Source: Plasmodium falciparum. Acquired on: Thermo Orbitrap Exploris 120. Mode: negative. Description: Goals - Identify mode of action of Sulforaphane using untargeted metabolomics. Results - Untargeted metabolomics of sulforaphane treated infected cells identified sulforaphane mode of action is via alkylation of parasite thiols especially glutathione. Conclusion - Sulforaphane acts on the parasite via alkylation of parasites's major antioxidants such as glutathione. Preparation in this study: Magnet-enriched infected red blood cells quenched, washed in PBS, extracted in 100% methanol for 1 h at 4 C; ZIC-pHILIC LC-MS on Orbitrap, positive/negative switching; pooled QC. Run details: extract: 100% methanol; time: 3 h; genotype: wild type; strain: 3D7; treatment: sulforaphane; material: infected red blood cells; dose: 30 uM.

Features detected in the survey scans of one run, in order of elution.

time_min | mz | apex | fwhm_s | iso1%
12.54 | 751.747 | 9.0e4 | 7 | -
12.54 | 854.206 | 6.7e4 | 11 | -
12.56 | 820.717 | 2.1e5 | 17 | -
12.56 | 770.731 | 1.1e5 | 11 | -
12.56 | 841.374 | 7.5e4 | 11 | -
12.56 | 695.260 | 7.4e4 | 19 | 83
12.56 | 773.737 | 7.2e4 | 8 | -
12.57 | 115.004 | 5.0e5 | 13 | -
12.57 | 680.768 | 2.6e5 | 13 | -
12.57 | 751.411 | 1.7e5 | 11 | -
12.57 | 1020.652 | 9.2e4 | 16 | -
12.57 | 738.415 | 6.5e4 | 6 | -
12.59 | 879.367 | 2.0e5 | 11 | -
12.59 | 950.009 | 1.6e5 | 10 | -
12.59 | 959.669 | 1.5e5 | 21 | -
12.59 | 71.014 | 1.4e5 | 8 | -
12.59 | 736.749 | 1.1e5 | 24 | -
12.60 | 362.051 | 3.7e5 | 12 | -
12.60 | 998.662 | 1.4e5 | 16 | -
12.60 | 384.033 | 1.0e5 | 14 | -
12.60 | 858.732 | 8.7e4 | 5 | -
12.60 | 822.389 | 6.8e4 | 9 | -
12.62 | 372.141 | 1.8e5 | 14 | -
12.62 | 786.732 | 1.6e5 | 11 | -
12.62 | 857.376 | 1.5e5 | 29 | -
12.62 | 228.924 | 1.2e5 | 9 | -
12.63 | 702.759 | 2.8e5 | 11 | -
12.63 | 808.723 | 2.1e5 | 19 | -
12.63 | 71.014 | 1.5e5 | 6 | -
12.63 | 766.074 | 1.1e5 | 9 | -
12.63 | 345.214 | 1.0e5 | 15 | -
12.63 | 275.088 | 9.2e4 | 9 | -
12.65 | 985.331 | 1.3e5 | 18 | -
12.65 | 212.955 | 8.1e4 | 8 | -
12.66 | 259.022 | 6.7e5 | 13 | -
12.66 | 719.263 | 2.8e5 | 46 | -
12.66 | 892.697 | 1.9e5 | 18 | -
12.66 | 928.019 | 1.3e5 | 21 | -
12.68 | 963.341 | 9.7e4 | 22 | -
12.68 | 392.043 | 6.6e4 | 22 | -
12.69 | 803.403 | 1.8e5 | 5 | -
12.69 | 926.682 | 1.8e5 | 17 | -
12.69 | 914.688 | 1.4e5 | 16 | -
12.69 | 916.035 | 7.2e4 | 15 | -
12.69 | 814.236 | 6.6e4 | 14 | -
12.71 | 187.955 | 4.9e5 | 32 | -
12.71 | 253.927 | 4.7e5 | 29 | -
12.71 | 171.960 | 4.4e5 | 27 | -
12.71 | 227.948 | 3.1e5 | 30 | -
12.71 | 147.963 | 1.9e5 | 37 | -
12.71 | 228.924 | 1.5e5 | 12 | -
12.71 | 522.864 | 1.0e5 | 36 | -
12.71 | 970.709 | 6.8e4 | 21 | -
12.73 | 810.071 | 1.1e5 | 19 | -
12.73 | 874.046 | 1.1e5 | 9 | -
12.73 | 909.367 | 7.1e4 | 8 | -
12.74 | 305.570 | 1.4e5 | 14 | -
12.74 | 643.797 | 1.4e5 | 20 | -
12.74 | 154.994 | 9.6e4 | 37 | -
12.74 | 872.069 | 8.5e4 | 9 | -
12.74 | 704.107 | 8.2e4 | 10 | -
12.76 | 165.973 | 1.7e5 | 32 | -
12.76 | 873.712 | 1.5e5 | 13 | -
12.76 | 473.311 | 6.5e4 | 27 | -
12.77 | 611.145 | 4.9e5 | 14 | 27
12.77 | 580.312 | 1.4e5 | 52 | -
12.77 | 614.801 | 1.3e5 | 41 | -
12.77 | 880.714 | 9.9e4 | 22 | -
12.77 | 185.971 | 9.6e4 | 46 | -
12.77 | 677.091 | 8.6e4 | 12 | -
12.77 | 186.972 | 8.5e4 | 37 | -
12.77 | 1036.988 | 7.5e4 | 25 | -
12.79 | 96.988 | 5.1e5 | 37 | -
12.79 | 204.971 | 4.5e5 | 36 | -
12.79 | 633.127 | 2.2e5 | 12 | -
12.79 | 860.717 | 1.4e5 | 15 | -
12.79 | 296.919 | 1.2e5 | 23 | -
12.79 | 896.037 | 1.1e5 | 34 | -
12.79 | 190.944 | 1.0e5 | 30 | -
12.79 | 378.886 | 1.0e5 | 36 | -
12.79 | 107.934 | 8.3e4 | 89 | -
12.79 | 180.926 | 7.1e4 | 23 | -
12.79 | 914.718 | 6.7e4 | 9 | -
12.80 | 305.069 | 7.2e5 | 12 | -
12.80 | 802.737 | 5.7e5 | 51 | -
12.80 | 272.922 | 3.2e5 | 38 | -
12.80 | 116.928 | 2.1e5 | 5 | -
12.80 | 951.688 | 1.6e5 | 11 | -
12.80 | 327.051 | 1.5e5 | 12 | -
12.80 | 316.060 | 1.5e5 | 15 | -
12.80 | 944.689 | 1.3e5 | 25 | -
12.80 | 655.109 | 1.3e5 | 10 | -
12.80 | 838.724 | 1.3e5 | 36 | -
12.80 | 795.416 | 1.1e5 | 16 | -
12.80 | 548.829 | 1.0e5 | 30 | -
12.80 | 940.689 | 9.6e4 | 10 | -
12.80 | 928.687 | 7.6e4 | 17 | -
12.82 | 652.789 | 6.3e5 | 46 | 18
12.82 | 860.047 | 5.4e5 | 46 | -
12.82 | 1014.670 | 5.2e5 | 56 | -
12.82 | 293.920 | 5.1e5 | 34 | -
12.82 | 359.891 | 4.7e5 | 27 | -
12.82 | 277.925 | 4.3e5 | 26 | -
12.82 | 399.884 | 3.6e5 | 31 | 27
12.82 | 758.754 | 3.6e5 | 56 | -
12.82 | 696.772 | 3.5e5 | 26 | -
12.82 | 855.726 | 2.0e5 | 53 | -
12.82 | 739.428 | 1.4e5 | 37 | -
12.82 | 967.180 | 1.2e5 | 25 | -
12.82 | 939.707 | 9.5e4 | 25 | -
12.82 | 400.850 | 9.5e4 | 27 | -
12.82 | 914.198 | 8.8e4 | 15 | -
12.82 | 408.883 | 7.5e4 | 19 | -
12.82 | 168.973 | 6.8e4 | 33 | -
12.83 | 401.871 | 6.4e5 | 37 | -
12.83 | 145.983 | 3.8e5 | 39 | -
12.83 | 416.899 | 2.2e5 | 32 | -
12.83 | 984.173 | 2.1e5 | 9 | -
12.83 | 465.856 | 2.0e5 | 28 | -
12.83 | 190.955 | 1.6e5 | 28 | -
12.83 | 931.358 | 1.4e5 | 31 | -
12.83 | 228.938 | 1.3e5 | 33 | -
12.83 | 917.700 | 1.2e5 | 11 | -
12.83 | 992.690 | 8.1e4 | 37 | -
12.83 | 922.047 | 7.7e4 | 13 | -
12.83 | 894.053 | 7.6e4 | 18 | -
12.83 | 909.710 | 7.6e4 | 17 | -
12.83 | 413.006 | 7.4e4 | 5 | -
12.83 | 907.723 | 7.3e4 | 12 | -
12.83 | 103.411 | 7.2e4 | 52 | -
12.85 | 739.258 | 3.0e5 | 46 | -
12.85 | 792.240 | 2.0e5 | 55 | -
12.85 | 732.426 | 1.7e5 | 8 | -
12.85 | 838.391 | 1.5e5 | 18 | -
12.85 | 269.928 | 1.4e5 | 26 | -
12.85 | 788.089 | 1.1e5 | 31 | -
12.85 | 980.010 | 1.0e5 | 38 | -
12.85 | 888.041 | 1.0e5 | 21 | -
12.85 | 747.090 | 9.5e4 | 8 | -
12.85 | 163.963 | 7.8e4 | 15 | -
12.85 | 305.249 | 7.5e4 | 195 | -
12.85 | 727.780 | 6.7e4 | 5 | -
12.85 | 1020.654 | 6.6e4 | 5 | -
12.86 | 789.404 | 5.8e5 | 52 | -
12.86 | 368.383 | 3.5e5 | 42 | 72
12.86 | 898.706 | 1.3e5 | 25 | -
12.86 | 767.751 | 1.1e5 | 49 | 112
12.86 | 314.918 | 1.0e5 | 35 | -
12.86 | 984.674 | 9.9e4 | 51 | -
12.86 | 242.948 | 9.6e4 | 27 | -
12.86 | 900.065 | 9.0e4 | 6 | -
12.86 | 402.884 | 8.4e4 | 31 | -
12.86 | 335.398 | 8.4e4 | 11 | -
12.86 | 964.698 | 7.3e4 | 10 | -
12.88 | 202.953 | 5.6e5 | 36 | -
12.88 | 767.413 | 5.4e5 | 48 | -
12.88 | 453.850 | 3.9e5 | 56 | -
12.88 | 613.800 | 3.5e5 | 43 | -
12.88 | 683.773 | 2.2e5 | 7 | 71
12.88 | 237.932 | 2.0e5 | 32 | -
12.88 | 909.034 | 1.5e5 | 12 | -
12.88 | 1010.163 | 1.4e5 | 22 | -
12.88 | 966.678 | 1.3e5 | 15 | -
12.88 | 1015.332 | 1.1e5 | 23 | -
12.88 | 580.813 | 1.1e5 | 11 | -
12.88 | 269.958 | 9.7e4 | 28 | -
12.88 | 142.982 | 8.1e4 | 37 | -
12.88 | 957.682 | 8.0e4 | 8 | -
12.88 | 122.025 | 6.6e4 | 59 | -
12.89 | 314.900 | 4.6e5 | 37 | -
12.89 | 873.378 | 4.2e5 | 50 | -
12.89 | 182.989 | 3.8e5 | 37 | -
12.89 | 866.716 | 2.9e5 | 46 | -
12.89 | 246.942 | 2.4e5 | 36 | -
12.89 | 789.738 | 2.2e5 | 25 | -
12.89 | 719.095 | 1.9e5 | 9 | -
12.89 | 864.718 | 1.8e5 | 53 | 46
12.89 | 256.927 | 1.5e5 | 36 | -
12.89 | 1002.001 | 1.2e5 | 25 | -
12.89 | 845.392 | 1.1e5 | 49 | -
12.89 | 833.744 | 1.1e5 | 22 | -
12.89 | 957.432 | 8.7e4 | 15 | -
12.89 | 661.449 | 8.7e4 | 21 | -
12.89 | 949.713 | 8.5e4 | 15 | -
12.89 | 930.941 | 8.1e4 | 18 | -
12.89 | 692.782 | 7.5e4 | 46 | -
12.91 | 270.942 | 3.6e5 | 37 | -
12.91 | 1001.332 | 3.3e5 | 45 | -
12.91 | 230.936 | 3.2e5 | 33 | -
12.91 | 507.836 | 2.4e5 | 29 | 50
12.91 | 480.853 | 2.3e5 | 36 | -
12.91 | 972.681 | 1.9e5 | 33 | -
12.91 | 852.719 | 1.7e5 | 31 | -
12.91 | 774.749 | 1.5e5 | 16 | -
12.91 | 878.710 | 1.1e5 | 43 | -
12.91 | 998.662 | 1.0e5 | 10 | -
12.91 | 211.953 | 9.6e4 | 34 | -
12.91 | 1037.323 | 9.0e4 | 16 | -
12.91 | 270.929 | 8.9e4 | 37 | -
12.91 | 334.883 | 8.8e4 | 33 | -
12.91 | 164.964 | 8.8e4 | 20 | -
12.91 | 93.021 | 7.1e4 | 19 | -
12.91 | 812.744 | 6.6e4 | 22 | -
12.92 | 526.828 | 3.3e5 | 55 | -
12.92 | 402.872 | 2.8e5 | 33 | -
12.92 | 560.316 | 2.1e5 | 55 | 60
12.92 | 547.828 | 1.4e5 | 36 | -
12.92 | 514.334 | 1.3e5 | 48 | -
12.92 | 102.990 | 9.1e4 | 36 | -
12.92 | 261.029 | 8.8e4 | 13 | -
12.92 | 362.891 | 8.8e4 | 34 | -
12.94 | 754.082 | 6.1e5 | 49 | -
12.94 | 401.369 | 4.7e5 | 36 | -
12.94 | 654.788 | 4.6e5 | 57 | -
12.94 | 484.850 | 3.2e5 | 37 | -
12.94 | 376.906 | 2.5e5 | 31 | -
12.94 | 441.864 | 2.5e5 | 36 | -
12.94 | 707.770 | 2.5e5 | 55 | -
12.94 | 749.761 | 2.4e5 | 54 | -
12.94 | 970.681 | 2.2e5 | 59 | -
12.94 | 601.806 | 2.2e5 | 10 | -
12.94 | 919.698 | 2.0e5 | 15 | -
12.94 | 931.191 | 2.0e5 | 31 | 139
12.94 | 228.924 | 1.8e5 | 22 | -
12.94 | 313.918 | 1.6e5 | 35 | -
12.94 | 295.405 | 1.5e5 | 30 | -
12.94 | 442.864 | 1.5e5 | 35 | -
12.94 | 957.181 | 1.5e5 | 32 | -
12.94 | 993.670 | 1.4e5 | 11 | -
12.94 | 782.076 | 1.4e5 | 21 | -
12.94 | 1014.998 | 1.3e5 | 17 | -
12.94 | 91.637 | 1.3e5 | 52 | -
12.94 | 207.953 | 1.0e5 | 33 | -
12.94 | 836.750 | 9.0e4 | 8 | -
12.94 | 929.705 | 8.8e4 | 12 | -
12.94 | 221.155 | 7.1e4 | 10 | -
12.94 | 803.744 | 6.9e4 | 13 | -
12.94 | 129.092 | 6.5e4 | 10 | -
12.95 | 844.720 | 6.9e5 | 56 | 21
12.95 | 348.387 | 3.7e5 | 36 | -
12.95 | 966.011 | 3.4e5 | 43 | -
12.95 | 686.276 | 3.0e5 | 48 | -
12.95 | 613.298 | 2.8e5 | 56 | -
12.95 | 633.294 | 2.8e5 | 52 | -
12.95 | 760.752 | 2.4e5 | 56 | -
12.95 | 343.896 | 2.2e5 | 27 | -
12.95 | 813.734 | 2.0e5 | 49 | -
12.95 | 940.689 | 1.8e5 | 23 | -
12.95 | 124.002 | 1.2e5 | 44 | -
12.95 | 1004.170 | 9.8e4 | 54 | 86
12.95 | 124.972 | 9.6e4 | 36 | -
12.95 | 942.712 | 8.4e4 | 20 | -
12.95 | 872.071 | 8.0e4 | 10 | -
12.95 | 588.835 | 7.1e4 | 27 | -
12.95 | 983.924 | 6.7e4 | 11 | -
12.97 | 877.707 | 7.1e5 | 54 | -
12.97 | 908.705 | 6.7e5 | 52 | 13
12.97 | 983.672 | 6.3e5 | 52 | -
12.97 | 895.368 | 4.4e5 | 46 | -
12.97 | 666.281 | 3.3e5 | 52 | 55
12.97 | 979.342 | 3.1e5 | 41 | -
12.97 | 803.069 | 1.7e5 | 16 | -
12.97 | 931.024 | 1.6e5 | 36 | -
12.97 | 482.871 | 1.6e5 | 31 | -
12.97 | 1037.155 | 1.6e5 | 15 | -
12.97 | 904.198 | 1.3e5 | 15 | -
12.97 | 719.429 | 1.1e5 | 46 | -
12.97 | 916.036 | 1.0e5 | 12 | -
12.97 | 901.381 | 6.9e4 | 10 | -
12.97 | 950.040 | 6.8e4 | 14 | -
12.98 | 179.056 | 7.1e5 | 4 | -
12.98 | 310.935 | 3.0e5 | 34 | -
12.98 | 772.245 | 2.4e5 | 50 | -
12.98 | 590.815 | 1.6e5 | 30 | -
12.98 | 844.076 | 1.3e5 | 33 | -
12.98 | 655.290 | 1.1e5 | 43 | -
12.98 | 928.059 | 1.0e5 | 26 | -
12.98 | 141.981 | 7.9e4 | 34 | -
12.98 | 994.005 | 7.6e4 | 20 | -
12.98 | 708.271 | 7.3e4 | 33 | -
12.98 | 907.393 | 7.3e4 | 4 | -
12.98 | 449.861 | 7.3e4 | 36 | -
12.98 | 232.925 | 6.8e4 | 67 | -
13.00 | 194.906 | 6.2e5 | 7 | -
13.00 | 229.935 | 4.4e5 | 39 | -
13.00 | 944.020 | 3.6e5 | 45 | -
13.00 | 830.737 | 1.2e5 | 24 | -
13.00 | 923.362 | 1.2e5 | 34 | -
13.00 | 769.771 | 1.1e5 | 39 | -
13.00 | 711.433 | 8.9e4 | 59 | -
13.00 | 676.111 | 8.2e4 | 5 | -
13.00 | 208.954 | 7.5e4 | 29 | -
13.00 | 823.744 | 7.3e4 | 5 | -
13.01 | 719.764 | 2.9e5 | 51 | -
13.01 | 825.060 | 2.1e5 | 37 | 93
13.01 | 860.381 | 2.0e5 | 15 | -
13.01 | 873.713 | 1.9e5 | 33 | -
13.01 | 845.222 | 1.8e5 | 46 | 80
13.01 | 633.795 | 1.8e5 | 34 | -
13.01 | 228.926 | 1.8e5 | 9 | -
13.01 | 228.939 | 1.7e5 | 33 | -
13.01 | 746.755 | 1.6e5 | 35 | -
13.01 | 704.106 | 1.6e5 | 22 | -
13.01 | 909.367 | 1.1e5 | 14 | -
13.01 | 334.910 | 9.4e4 | 25 | -
13.03 | 897.703 | 6.2e5 | 53 | -
13.03 | 950.685 | 5.1e5 | 46 | -
13.03 | 772.746 | 2.2e5 | 39 | -
13.03 | 966.345 | 2.0e5 | 11 | -
13.03 | 895.701 | 2.0e5 | 28 | -
13.03 | 951.187 | 1.3e5 | 31 | -
13.03 | 932.694 | 8.5e4 | 51 | -
13.03 | 864.744 | 8.1e4 | 39 | -
13.04 | 1036.654 | 7.6e5 | 52 | -
13.04 | 790.072 | 1.7e5 | 10 | -
13.04 | 181.009 | 1.1e5 | 37 | -
13.04 | 961.689 | 1.0e5 | 46 | -
13.04 | 505.848 | 9.3e4 | 32 | -
13.04 | 917.700 | 8.2e4 | 24 | -
13.06 | 683.439 | 5.2e5 | 54 | -
13.06 | 838.056 | 5.1e5 | 48 | -
13.06 | 1003.668 | 3.2e5 | 48 | -
13.06 | 648.118 | 2.1e5 | 13 | -
13.06 | 958.683 | 9.2e4 | 6 | -
13.06 | 935.387 | 6.5e4 | 18 | -
13.07 | 194.906 | 5.0e5 | 5 | -
13.07 | 825.227 | 2.2e5 | 51 | -
13.07 | 1001.667 | 2.1e5 | 5 | -
13.07 | 898.205 | 1.9e5 | 16 | -
13.07 | 1020.162 | 1.3e5 | 18 | -
13.07 | 228.925 | 1.3e5 | 17 | -
13.07 | 851.404 | 1.2e5 | 22 | -
13.07 | 858.731 | 1.2e5 | 11 | -
13.07 | 79.863 | 1.1e5 | 56 | -
13.07 | 732.760 | 8.7e4 | 52 | -
13.07 | 698.272 | 6.9e4 | 7 | -
13.07 | 178.051 | 6.8e4 | 37 | -
13.07 | 408.883 | 6.8e4 | 15 | -
13.07 | 84.991 | 6.5e4 | 26 | -
13.09 | 878.209 | 1.8e5 | 46 | -
13.09 | 823.410 | 1.4e5 | 21 | -
13.09 | 944.355 | 1.4e5 | 19 | -
13.09 | 1037.657 | 1.3e5 | 8 | -
13.09 | 754.751 | 1.3e5 | 8 | -
13.09 | 918.710 | 9.4e4 | 10 | -
13.09 | 93.020 | 9.1e4 | 15 | -
13.09 | 970.709 | 8.9e4 | 17 | -
13.09 | 697.105 | 8.4e4 | 20 | -
13.10 | 686.777 | 1.8e5 | 36 | -
13.10 | 886.726 | 1.4e5 | 31 | -
13.10 | 940.941 | 8.6e4 | 8 | -
13.10 | 674.797 | 8.2e4 | 25 | -
13.12 | 752.767 | 7.7e4 | 19 | -
13.12 | 872.070 | 6.8e4 | 16 | -
13.13 | 122.969 | 1.8e5 | 5 | -
13.13 | 792.741 | 1.2e5 | 51 | -
13.13 | 928.060 | 1.0e5 | 6 | -
13.13 | 914.721 | 8.4e4 | 9 | -
13.13 | 1010.413 | 7.9e4 | 19 | -
13.13 | 900.065 | 7.0e4 | 11 | -
13.13 | 473.311 | 6.7e4 | 43 | -
13.13 | 761.253 | 6.6e4 | 5 | -
13.15 | 816.083 | 8.8e4 | 51 | -
13.16 | 116.928 | 4.0e5 | 9 | -
13.16 | 817.398 | 1.8e5 | 33 | -
13.16 | 780.763 | 1.6e5 | 33 | -
13.16 | 767.735 | 9.2e4 | 19 | -
13.16 | 967.682 | 8.8e4 | 11 | -
13.16 | 228.941 | 7.2e4 | 5 | -
13.18 | 939.707 | 1.1e5 | 8 | -
13.18 | 983.922 | 6.6e4 | 9 | -
13.20 | 754.417 | 2.1e5 | 36 | -
13.20 | 760.095 | 1.4e5 | 37 | -
13.20 | 241.012 | 9.9e4 | 12 | -
13.20 | 661.448 | 9.6e4 | 22 | -
13.20 | 1015.672 | 6.8e4 | 17 | -
13.21 | 732.091 | 4.3e5 | 52 | -
13.21 | 125.900 | 1.4e5 | 42 | -
13.23 | 105.936 | 2.2e5 | 88 | -
13.24 | 724.773 | 1.2e5 | 13 | -
13.24 | 1036.988 | 6.7e4 | 11 | -
13.24 | 928.718 | 6.5e4 | 23 | -
13.26 | 810.071 | 1.0e5 | 17 | -
13.26 | 998.662 | 8.6e4 | 25 | -
13.26 | 247.057 | 7.3e4 | 14 | -
13.27 | 926.682 | 1.4e5 | 5 | -
13.27 | 1020.654 | 6.9e4 | 25 | -
13.29 | 928.687 | 7.6e4 | 22 | -
13.30 | 727.779 | 6.7e4 | 21 | -
13.30 | 676.111 | 6.7e4 | 29 | -
13.32 | 979.675 | 1.3e5 | 11 | -
13.32 | 814.736 | 7.2e4 | 12 | -
13.33 | 195.906 | 1.8e5 | 9 | -
13.35 | 117.929 | 1.0e5 | 5 | -
13.35 | 118.918 | 8.3e4 | 27 | -
13.38 | 963.340 | 8.6e4 | 31 | -
13.38 | 958.681 | 6.9e4 | 16 | -
13.38 | 907.392 | 6.8e4 | 16 | -
13.41 | 873.713 | 1.2e5 | 8 | -
13.42 | 928.019 | 8.1e4 | 35 | -
